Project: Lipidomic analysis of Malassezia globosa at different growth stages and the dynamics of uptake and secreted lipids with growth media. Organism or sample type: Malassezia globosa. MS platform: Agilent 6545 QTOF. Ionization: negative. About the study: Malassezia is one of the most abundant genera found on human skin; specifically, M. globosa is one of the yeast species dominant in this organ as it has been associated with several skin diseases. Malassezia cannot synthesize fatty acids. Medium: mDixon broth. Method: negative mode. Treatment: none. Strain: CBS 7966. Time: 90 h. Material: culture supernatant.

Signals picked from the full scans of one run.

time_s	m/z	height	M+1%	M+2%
68	520.367	9.8e2	51	-
68	223.798	1.5e3	-	-
69	168.836	1.2e3	-	-
69	506.331	1.7e3	47	-
69	155.874	1.2e3	-	-
69	106.041	1.1e3	-	-
69	169.834	1.1e3	-	-
69	221.800	1.1e3	-	-
69	451.308	2.3e3	30	-
69	576.317	1.4e3	-	-
70	525.319	2.0e3	-	-
70	911.637	1.8e3	62	-
70	450.287	1.3e3	-	-
70	869.544	1.9e3	71	-
70	225.796	1.4e3	-	-
70	925.655	1.3e3	-	-
70	340.214	1.1e3	-	-
70	469.239	1.0e3	-	-
71	525.289	2.4e3	34	-
71	901.605	2.1e3	-	-
71	385.240	2.0e3	42	-
71	528.319	1.5e3	39	-
71	549.267	1.4e3	-	-
71	841.547	1.3e3	74	-
71	524.292	1.2e3	-	-
71	914.637	1.1e3	-	-
71	255.235	1.1e3	-	-
71	170.833	1.4e3	-	-
71	138.859	1.4e3	-	-
71	893.539	1.2e3	78	-
71	507.279	1.2e3	-	-
71	897.555	1.1e3	71	-
71	213.150	9.9e2	-	-
71	172.831	9.5e2	-	-
72	503.264	1.2e3	42	-
72	441.242	1.2e3	-	-
72	202.019	9.7e2	-	-
72	480.296	1.3e3	-	-
72	119.025	1.3e3	-	-
72	157.016	1.2e3	-	-
72	325.203	1.0e3	-	-
72	257.176	9.4e2	-	-
73	520.308	1.7e3	-	-
73	827.566	9.4e2	-	-
73	975.595	1.9e3	73	-
73	564.317	1.8e3	45	-
73	574.201	1.5e3	-	-
73	616.317	1.4e3	-	-
73	287.223	1.4e3	-	-
73	742.457	1.3e3	-	-
73	589.317	1.1e3	-	-
73	770.491	1.1e3	-	-
73	617.319	9.5e2	-	-
73	942.632	1.9e3	74	31
73	592.309	1.6e3	-	-
73	534.346	1.5e3	-	-
73	907.603	1.3e3	66	-
73	179.014	1.1e3	-	-
73	535.348	1.0e3	-	-
73	366.229	9.8e2	-	-
74	337.207	1.9e3	-	-
74	132.013	1.8e3	-	-
74	1318.874	1.8e3	-	-
74	910.586	1.7e3	-	-
74	856.596	2.1e3	45	-
74	720.462	1.9e3	43	-
74	493.282	1.6e3	-	-
74	309.174	1.5e3	-	-
74	531.301	1.0e3	-	-
74	495.296	2.3e3	-	-
74	853.526	2.3e3	50	-
74	522.288	1.9e3	-	-
74	421.228	1.7e3	-	-
74	327.218	1.3e3	-	-
74	883.559	1.2e3	-	-
74	813.554	1.1e3	50	-
74	397.227	1.1e3	-	-
74	705.442	1.0e3	-	-
74	1268.822	9.9e2	56	-
75	290.141	2.4e3	28	-
75	595.294	1.9e3	60	-
75	571.293	1.3e3	-	-
75	541.283	1.2e3	-	-
75	857.596	1.1e3	-	-
75	507.206	1.0e3	-	-
75	809.545	9.8e2	-	-
75	549.291	9.6e2	-	-
75	858.579	2.5e3	-	-
75	1261.803	2.2e3	67	32
75	521.292	2.1e3	-	-
75	877.490	2.1e3	61	57
75	823.556	2.0e3	57	-
75	545.290	1.9e3	37	-
75	570.296	1.3e3	-	-
75	381.232	1.2e3	-	-
75	810.266	1.1e3	-	-
75	487.266	1.9e3	-	-
75	493.299	1.7e3	-	-
75	297.155	1.3e3	-	-
75	1230.846	1.3e3	-	-
75	547.296	1.2e3	-	-
75	494.299	1.1e3	-	-
75	548.209	1.1e3	-	-
76	507.177	2.4e3	-	-
76	523.289	2.1e3	-	-
76	326.189	1.7e3	-	-
76	353.201	1.7e3	-	-
76	569.294	1.4e3	-	-
76	866.579	1.2e3	-	-
76	558.292	1.1e3	-	-
76	496.213	1.1e3	-	-
76	548.296	9.7e2	-	-
76	543.295	9.4e2	-	-
76	496.298	1.5e3	-	-
76	239.166	1.4e3	-	-
76	898.607	2.4e3	47	-
76	749.492	1.1e3	-	-
77	928.598	2.6e3	49	30
77	910.587	2.5e3	81	-
77	490.318	2.5e3	-	-
77	566.300	1.9e3	-	-
77	313.240	1.6e3	-	-
77	561.312	1.6e3	-	-
77	588.327	1.3e3	-	-
77	435.296	1.0e3	-	-
77	743.462	9.7e2	-	-
77	589.318	2.5e3	-	-
77	562.303	2.3e3	-	-
77	576.228	2.3e3	43	-
77	967.628	1.9e3	93	36
77	770.491	1.9e3	43	-
77	132.013	1.8e3	-	-
77	907.605	1.8e3	65	-
77	892.577	1.7e3	53	-
77	979.608	1.7e3	65	-
77	600.324	1.1e3	-	-
77	475.269	1.1e3	-	-
77	513.310	1.0e3	-	-
78	130.017	2.4e3	-	-
78	961.596	2.1e3	54	-
78	563.317	1.8e3	-	-
78	519.314	1.5e3	-	-
78	501.303	1.3e3	-	-
78	1468.871	1.3e3	105	44
78	634.322	1.1e3	-	-
78	786.485	1.0e3	53	-
78	574.319	1.0e3	-	-
78	1452.901	1.0e3	-	-
78	203.018	1.0e3	-	-
78	104.998	9.9e2	-	-
78	898.536	9.7e2	66	-
78	1474.884	9.6e2	78	-
78	635.321	9.4e2	-	-
78	131.014	2.4e3	-	-
78	742.460	2.3e3	-	-
78	633.323	1.2e3	-	-
78	157.016	1.1e3	-	-
79	561.280	1.0e3	-	-
79	311.224	1.7e3	-	-
79	603.166	9.9e2	-	-
79	337.240	1.6e3	-	-
79	213.151	1.3e3	-	-
80	172.831	1.5e3	-	-
80	255.234	1.4e3	-	-
80	167.837	9.8e2	-	-
81	447.313	1.7e3	-	-
81	553.315	1.3e3	-	-
82	840.601	1.7e3	75	-
82	923.639	2.2e3	78	-
82	500.300	1.3e3	-	-
82	532.210	1.0e3	45	-
82	758.506	1.9e3	52	-
82	519.332	1.7e3	-	-
82	518.311	1.1e3	-	-
82	544.339	1.1e3	-	-
82	395.246	9.5e2	-	-
83	475.324	2.4e3	-	-
83	468.291	1.8e3	39	37
83	744.492	1.7e3	52	-
83	504.316	1.4e3	-	-
83	433.262	1.3e3	-	-
83	572.329	1.2e3	55	34
83	873.620	1.1e3	80	-
83	530.212	1.1e3	-	-
83	517.291	1.1e3	-	-
83	532.239	9.5e2	-	-
83	239.129	1.2e3	-	-
83	545.328	1.1e3	-	-
83	593.155	1.1e3	-	-
83	698.472	1.0e3	-	-
83	195.139	1.0e3	-	-
84	925.650	1.1e3	86	-
84	595.152	1.3e3	-	-
84	493.319	1.8e3	47	-
84	481.281	1.4e3	44	-
85	477.308	1.4e3	-	-
86	225.795	1.2e3	-	-
86	119.025	1.2e3	-	-
87	157.872	1.1e3	-	-
87	134.036	9.7e2	-	-
